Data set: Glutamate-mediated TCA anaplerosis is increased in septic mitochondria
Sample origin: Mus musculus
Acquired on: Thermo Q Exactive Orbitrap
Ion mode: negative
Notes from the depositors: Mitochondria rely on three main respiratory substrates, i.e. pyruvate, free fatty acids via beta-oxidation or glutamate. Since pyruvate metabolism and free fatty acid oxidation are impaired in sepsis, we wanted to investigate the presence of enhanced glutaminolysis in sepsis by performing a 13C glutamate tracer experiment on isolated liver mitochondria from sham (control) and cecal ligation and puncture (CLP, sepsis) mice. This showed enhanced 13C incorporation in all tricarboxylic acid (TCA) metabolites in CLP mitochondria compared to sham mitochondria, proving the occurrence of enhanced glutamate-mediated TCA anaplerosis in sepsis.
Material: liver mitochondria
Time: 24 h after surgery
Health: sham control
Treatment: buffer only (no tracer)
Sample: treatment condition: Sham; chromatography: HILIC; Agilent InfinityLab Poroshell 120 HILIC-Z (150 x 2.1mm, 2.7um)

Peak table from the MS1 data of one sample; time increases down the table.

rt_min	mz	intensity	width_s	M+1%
29.24	284.269	4.4e6	28	-
29.24	365.282	3.3e5	13	27
29.24	241.182	3.1e5	6	-
29.24	528.312	2.3e5	102	-
29.25	251.166	3.8e5	6	-
29.25	265.148	2.5e5	3	-
29.26	354.266	4.2e5	6	26
29.27	453.283	1.1e6	143	-
29.29	257.241	2.2e6	2	-
29.29	371.329	1.8e6	7	25
29.29	129.092	2.4e5	8	-
29.29	268.193	2.1e5	7	-
29.30	255.242	1.0e6	2	-
29.32	369.277	5.8e5	6	-
29.33	257.241	2.0e6	10	-
29.33	288.219	8.5e5	6	19
29.33	399.324	4.1e5	17	34
29.33	228.161	3.1e5	11	-
29.34	243.191	5.9e5	6	12
29.35	337.287	3.3e5	10	30
29.36	95.952	3.6e5	3	-
29.37	96.960	3.0e6	2	-
29.37	597.424	2.0e5	2	-
29.38	79.957	8.8e5	3	-
29.38	732.512	4.1e5	3	49
29.38	716.517	3.8e5	3	41
29.38	786.495	3.1e5	6	47
29.38	553.287	2.8e5	2	-
29.38	660.456	2.7e5	3	-
29.38	79.956	2.7e5	3	-
29.38	531.305	2.0e5	4	-
29.39	347.152	2.6e6	5	15
29.39	281.213	4.9e5	6	20
29.39	543.372	4.2e5	5	20
29.39	429.156	2.5e5	3	-
29.39	502.336	2.4e5	3	-
29.39	529.355	2.3e5	5	-
29.41	302.235	2.0e6	6	17
29.41	79.957	4.9e5	4	-
29.41	375.266	3.3e5	5	26
29.42	297.219	5.4e5	7	-
29.43	185.155	6.6e5	10	-
29.46	255.241	5.2e5	9	-
29.46	309.154	8.8e5	14	19
29.46	299.235	3.7e5	8	-
29.47	142.124	9.6e5	6	-
29.47	415.356	5.6e5	9	22
29.47	479.387	3.3e5	9	31
29.48	221.155	1.9e6	6	15
29.49	346.261	7.9e5	7	19
29.51	269.213	2.5e6	9	16
29.51	429.372	3.6e5	8	27
29.53	247.171	7.2e5	7	18
29.53	604.364	3.1e5	228	-
29.54	379.157	7.2e5	9	-
29.54	344.245	2.6e5	13	-
29.55	212.166	6.7e5	12	14
29.55	372.256	3.1e5	6	24
29.56	315.255	1.8e6	6	19
29.56	418.305	8.4e5	5	21
29.56	313.239	6.3e5	6	19
29.56	653.469	6.0e5	5	43
29.56	183.012	3.9e5	8	-
29.56	392.289	3.3e5	4	-
29.56	255.241	2.9e5	8	-
29.57	302.235	6.4e5	5	15
29.57	393.282	5.8e5	5	21
29.57	515.420	5.2e5	6	26
29.57	611.550	3.3e5	6	32
29.57	401.315	2.7e5	5	-
29.57	459.357	2.7e5	5	-
29.57	371.293	2.3e5	17	25
29.58	482.297	2.0e5	5	-
29.60	197.155	2.2e6	7	13
29.60	311.224	2.8e5	6	-
29.62	333.256	3.8e5	6	21
29.63	369.277	1.1e6	7	19
29.63	349.201	2.0e5	5	-
29.63	268.193	1.9e5	8	-
29.64	267.198	4.7e6	5	17
29.64	377.295	2.1e5	8	-
29.65	401.340	1.2e6	9	26
29.65	277.182	3.0e5	9	-
29.66	299.224	4.9e5	5	21
29.66	324.256	1.9e5	8	-
29.67	185.155	2.2e6	7	12
29.67	317.213	3.0e5	8	23
29.67	291.198	2.9e5	6	-
29.73	266.214	4.7e6	11	17
29.73	458.406	4.9e5	16	16
29.73	348.240	2.2e5	6	-
29.73	265.230	2.0e5	9	-
29.74	299.271	2.3e5	13	-
29.75	352.250	1.9e5	11	-
29.76	457.403	1.8e6	19	-
29.77	417.277	2.3e5	6	25
29.78	359.256	8.4e5	7	19
29.78	299.235	4.1e5	8	22
29.79	353.282	2.6e5	8	-
29.79	257.241	2.3e5	6	-
29.80	243.197	4.5e6	6	15
29.80	271.229	2.5e6	12	16
29.80	325.201	2.1e5	5	-
29.80	429.372	2.0e5	8	34
29.80	221.155	1.6e6	8	17
29.80	414.303	7.2e5	5	27
29.80	181.010	2.5e5	72	-
29.81	310.178	8.3e5	2	-
29.81	483.314	3.0e5	6	35
29.83	346.261	4.1e5	8	24
29.83	389.283	2.2e5	5	-
29.84	319.229	2.7e5	11	25
29.85	455.319	2.0e5	5	-
29.86	365.282	2.3e5	6	-
29.86	401.259	2.3e5	7	-
29.86	293.250	2.2e5	21	-
29.87	425.304	1.3e6	6	26
29.89	415.319	3.2e5	9	24
29.90	323.235	3.0e5	5	21
29.91	287.224	4.6e5	9	17
29.91	279.146	2.7e5	8	-
29.92	389.292	2.9e6	13	23
29.92	279.165	7.1e5	5	14
29.92	257.241	2.2e5	7	-
29.93	554.348	3.3e6	106	30
29.93	409.345	3.1e5	9	24
29.93	257.156	2.6e5	6	-
29.93	355.298	2.0e5	16	-
29.94	505.259	2.1e5	8	-
29.95	295.229	2.7e6	6	21
29.95	185.155	5.3e5	8	-
29.95	278.225	4.6e5	6	16
29.96	268.229	7.0e5	5	19
29.96	328.250	5.1e5	6	28
29.96	359.256	3.7e5	7	22
29.97	232.172	4.1e5	7	-
29.97	376.262	3.3e5	24	-
29.98	428.210	2.3e5	5	34
30.01	199.171	2.2e6	6	11
30.01	393.350	3.1e5	7	28
30.02	311.160	1.0e6	3	19
30.02	311.178	7.1e5	8	-
30.02	343.229	2.9e5	16	-
30.02	267.197	2.6e5	6	-
30.03	323.170	9.7e5	19	22
30.03	275.170	2.3e5	7	-
30.04	922.351	3.0e5	5	36
30.05	385.308	3.3e5	7	23
30.05	325.287	2.9e5	7	30
30.05	623.346	2.3e5	5	33
30.06	393.173	2.0e6	9	23
30.06	439.308	3.9e5	15	28
30.06	77.794	3.2e5	9	-
30.06	312.164	2.6e5	8	-
30.06	832.515	2.4e5	10	-
30.06	806.499	2.1e5	10	50
30.06	475.177	1.9e5	9	-
30.07	183.012	7.0e5	9	11
30.07	277.185	4.2e5	6	-
30.08	198.151	2.0e5	6	-
30.08	312.183	1.9e5	9	-
30.09	125.097	3.0e6	7	8
30.09	203.130	1.0e6	7	10
30.09	347.245	5.7e5	7	24
30.09	481.259	5.6e5	6	25
30.10	481.315	4.1e5	123	-
30.10	362.246	2.2e5	26	-
30.14	391.311	4.2e5	8	-
30.14	443.387	2.8e5	18	-
30.16	271.229	1.2e6	6	18
30.17	283.229	5.5e5	8	18
30.17	371.293	3.3e5	8	21
30.17	249.223	2.5e5	5	-
30.18	397.228	2.6e6	5	16
30.18	269.207	1.8e6	6	15
30.18	469.439	4.7e5	14	32
30.18	184.135	2.3e5	6	-
30.19	369.277	7.1e5	8	23
30.20	247.171	9.2e5	6	16
30.20	417.324	5.5e5	21	27
30.21	402.278	2.9e5	6	28
30.21	329.162	2.8e5	5	-
30.23	972.365	2.5e5	5	46
30.24	250.182	5.2e5	6	17
30.25	391.264	1.9e6	14	22
30.25	480.311	1.5e6	140	-
30.25	313.240	6.5e5	6	20
30.25	317.213	2.7e5	11	-
30.26	478.296	2.5e6	83	27
30.26	579.465	8.6e5	5	31
30.27	305.174	1.2e6	5	20
30.27	441.255	1.1e6	5	20
30.27	611.527	2.7e5	11	46
30.27	429.372	2.4e5	6	-
30.27	451.308	2.1e5	5	-
30.27	306.253	2.0e5	13	-
30.29	319.229	2.0e6	6	18
30.29	250.146	1.7e6	2	-
30.29	293.213	1.2e6	6	18
30.29	337.287	7.5e5	6	21
